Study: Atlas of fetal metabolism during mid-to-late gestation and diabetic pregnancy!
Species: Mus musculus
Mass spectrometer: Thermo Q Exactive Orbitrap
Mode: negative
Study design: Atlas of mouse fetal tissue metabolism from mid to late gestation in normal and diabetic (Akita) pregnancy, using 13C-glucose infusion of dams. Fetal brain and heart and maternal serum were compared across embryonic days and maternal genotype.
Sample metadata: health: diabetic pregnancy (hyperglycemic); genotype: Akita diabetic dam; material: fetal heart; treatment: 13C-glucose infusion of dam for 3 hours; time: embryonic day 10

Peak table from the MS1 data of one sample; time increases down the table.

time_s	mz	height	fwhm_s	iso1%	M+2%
263	130.0802	7.4e4	19	-	-
263	149.0437	7.0e4	34	-	-
263	144.9737	4.5e4	126	-	-
263	159.0758	4.1e4	16	-	-
263	135.0296	3.4e4	41	-	-
263	270.1004	3.3e4	34	-	-
263	128.0492	2.9e4	34	-	-
263	241.1066	2.8e4	80	-	-
263	215.1021	2.6e4	47	-	-
263	215.0546	2.6e4	56	-	-
263	125.0451	2.4e4	19	-	-
263	250.1070	2.0e4	34	-	-
266	201.1115	3.1e5	59	12	-
266	89.0350	1.7e5	13	-	-
266	204.0861	1.5e5	37	-	-
266	193.0700	1.4e5	34	-	-
266	150.0154	6.3e4	19	-	-
266	130.0800	6.2e4	16	-	-
266	339.1212	5.7e4	13	-	-
266	112.9593	5.2e4	223	-	-
266	156.9872	5.1e4	28	-	-
266	215.0811	3.7e4	22	-	-
266	223.0093	3.7e4	28	-	-
266	293.1745	2.8e4	104	-	-
266	142.0855	2.7e4	72	-	-
266	184.9507	2.7e4	41	-	-
266	375.0847	2.5e4	44	-	-
266	348.0894	2.2e4	38	-	-
266	208.0712	2.2e4	19	-	-
269	103.0131	2.6e5	10	-	-
269	171.0030	1.8e5	59	-	-
269	306.0563	1.6e5	16	-	-
269	160.0961	1.1e5	41	-	-
269	308.0718	6.5e4	19	-	-
269	231.1222	6.0e4	46	-	-
269	224.9749	4.2e4	13	-	-
269	164.9532	2.4e4	22	-	-
273	302.0340	1.5e5	19	-	-
273	281.0974	1.4e5	16	-	-
273	342.1196	1.1e5	16	20	-
273	236.9784	8.2e4	19	-	-
273	130.1034	7.2e4	22	-	-
273	251.0305	6.6e4	31	-	-
273	196.0711	4.8e4	41	-	-
273	235.9521	4.6e4	15	-	-
273	444.1963	4.5e4	35	-	-
273	200.0507	4.3e4	19	-	-
273	121.0324	3.9e4	53	-	-
273	301.0376	3.8e4	12	-	-
273	181.0350	2.6e4	25	-	-
273	132.9276	2.3e4	59	-	-
273	322.1125	2.2e4	31	-	-
273	168.0567	2.0e4	119	-	-
276	152.0083	4.2e5	31	6	-
276	103.0132	3.8e5	22	6	-
276	217.0813	3.6e5	38	18	-
276	220.0914	1.1e5	34	-	-
276	280.0771	1.1e5	28	-	-
276	239.9859	9.7e4	28	-	-
276	281.0611	9.5e4	31	-	-
276	158.1168	8.2e4	38	-	-
276	358.0518	6.7e4	16	-	-
276	390.1320	5.5e4	47	-	-
276	124.9823	5.5e4	25	-	-
276	231.9419	4.5e4	12	-	-
276	179.9567	4.3e4	19	-	-
276	131.0826	4.2e4	34	-	-
276	350.0798	3.5e4	16	-	-
276	347.1386	3.4e4	22	-	-
276	260.0947	3.1e4	41	-	-
276	267.0818	2.8e4	19	-	-
276	300.0918	2.8e4	28	-	-
276	259.1173	2.5e4	69	-	-
276	156.1012	2.5e4	122	-	-
276	161.0914	2.4e4	16	-	-
276	180.0285	2.3e4	38	-	-
276	271.1174	2.1e4	25	-	-
276	484.1610	1.9e4	16	-	-
279	328.0978	1.6e5	19	14	15
279	176.0547	1.5e5	38	15	-
279	130.0689	1.2e5	28	-	-
279	241.8974	1.2e5	16	-	-
279	115.0018	9.4e4	19	-	-
279	130.0804	8.7e4	31	-	-
279	300.1184	7.1e4	31	-	-
279	100.0512	6.4e4	47	-	-
279	341.1179	6.3e4	28	-	-
279	264.1075	6.3e4	41	-	-
279	123.9870	6.0e4	34	-	-
279	320.0829	4.5e4	25	-	-
279	162.9382	4.3e4	22	-	-
279	283.0872	3.8e4	22	-	-
279	130.0923	3.4e4	28	-	-
279	205.0813	3.2e4	22	-	-
279	257.0878	2.7e4	28	-	-
279	130.0962	2.4e4	19	-	-
279	139.0495	2.2e4	22	-	-
279	218.0656	1.9e4	25	-	-
282	278.1230	6.6e4	28	-	-
282	130.0897	5.8e4	41	-	-
282	130.1261	3.7e4	25	-	-
282	130.0744	3.7e4	16	-	-
282	284.1430	3.4e4	31	-	-
282	200.0010	2.7e4	34	-	-
282	221.0652	2.7e4	38	-	-
282	103.9185	2.6e4	25	-	-
282	185.0914	2.5e4	34	-	-
282	265.0928	2.3e4	22	-	-
285	112.0135	2.7e5	28	-	-
285	131.0080	2.3e5	31	-	-
285	179.0655	1.6e5	22	-	-
285	151.0243	8.7e4	28	-	-
285	215.9857	5.6e4	28	-	-
285	165.0286	5.5e4	28	-	-
285	130.1246	4.6e4	34	-	-
285	250.0663	4.6e4	25	-	-
285	101.9791	4.1e4	31	-	-
285	183.0297	3.8e4	25	-	-
285	130.0655	3.8e4	34	-	-
285	182.9734	3.1e4	129	-	-
285	121.0635	2.9e4	31	-	-
285	163.0132	2.7e4	56	-	-
285	99.0069	2.4e4	47	-	-
285	184.0963	2.3e4	28	-	-
285	189.0865	2.2e4	34	-	-
288	126.0179	2.3e5	25	-	-
288	187.0707	1.5e5	28	-	-
288	202.1068	1.3e5	59	-	-
288	136.0056	7.5e4	38	-	-
288	207.0243	3.8e4	19	-	-
288	253.0486	3.1e4	34	-	-
288	136.0134	2.9e4	22	-	-
288	222.0253	2.4e4	22	-	-
288	418.1267	2.4e4	25	-	-
288	185.0552	2.4e4	50	-	-
288	108.0107	2.3e4	25	-	-
288	156.0284	2.2e4	43	-	-
288	242.0613	2.0e4	16	-	-
291	95.0234	2.7e5	31	-	-
291	317.0988	1.5e5	41	11	-
291	266.0616	1.0e5	19	-	-
291	209.0398	8.8e4	22	-	-
291	140.9845	8.3e4	40	-	-
291	182.9903	7.3e4	90	-	-
291	192.0319	6.4e4	44	-	-
291	296.0719	5.2e4	22	-	-
291	223.9909	4.3e4	16	-	-
291	231.0220	3.6e4	16	-	-
291	117.0733	3.3e4	25	-	-
291	283.1321	2.8e4	19	-	-
291	188.0344	2.6e4	13	-	-
291	255.0280	2.5e4	13	-	-
291	82.0282	2.1e4	37	-	-
291	240.0862	2.0e4	31	-	-
294	119.0332	2.7e5	66	-	-
294	203.0656	1.3e5	31	-	-
294	189.0386	6.6e4	25	-	-
294	267.0721	5.4e4	34	-	-
294	179.0195	2.9e4	19	-	-
294	130.0128	2.7e4	53	-	-
294	163.0747	2.7e4	50	-	-
294	100.0387	2.6e4	103	-	-
294	104.0336	1.6e4	19	-	-
298	284.0138	2.6e5	16	-	-
298	171.0281	1.5e5	28	-	-
298	115.0018	1.0e5	19	-	-
298	74.0231	5.0e4	43	-	-
298	182.0554	3.8e4	31	-	-
298	225.0630	3.1e4	25	-	-
298	176.0005	3.1e4	28	-	-
298	134.0805	2.2e4	22	-	-
301	126.9033	2.8e5	28	-	-
301	344.0733	2.8e5	16	12	-
301	337.0425	1.1e5	44	-	-
301	262.0320	9.2e4	16	-	-
301	316.1149	6.4e4	25	-	-
301	155.0444	4.9e4	44	-	-
301	156.0031	4.1e4	28	-	-
301	215.0656	3.1e4	50	-	-
301	602.1946	2.7e4	22	-	-
301	118.9024	2.6e4	116	-	-
304	124.9896	4.1e5	34	-	-
304	355.0531	2.6e5	19	13	-
304	80.9725	1.6e5	12	-	-
304	130.0492	1.4e5	40	-	-
304	339.0580	1.1e5	19	-	-
304	102.0180	1.1e5	43	-	-
304	337.0786	9.8e4	16	-	-
304	346.0890	9.1e4	22	-	-
304	516.1583	8.7e4	22	-	-
304	182.9543	8.2e4	100	-	-
304	403.1102	5.6e4	12	-	-
304	102.0365	5.4e4	224	-	-
304	517.1426	4.1e4	22	-	-
304	397.0646	4.1e4	16	-	-
304	371.0729	3.6e4	28	-	-
304	184.9867	2.7e4	204	-	-
304	434.1575	2.3e4	28	-	-
304	86.0231	2.2e4	97	-	-
304	114.9563	2.1e4	34	-	-
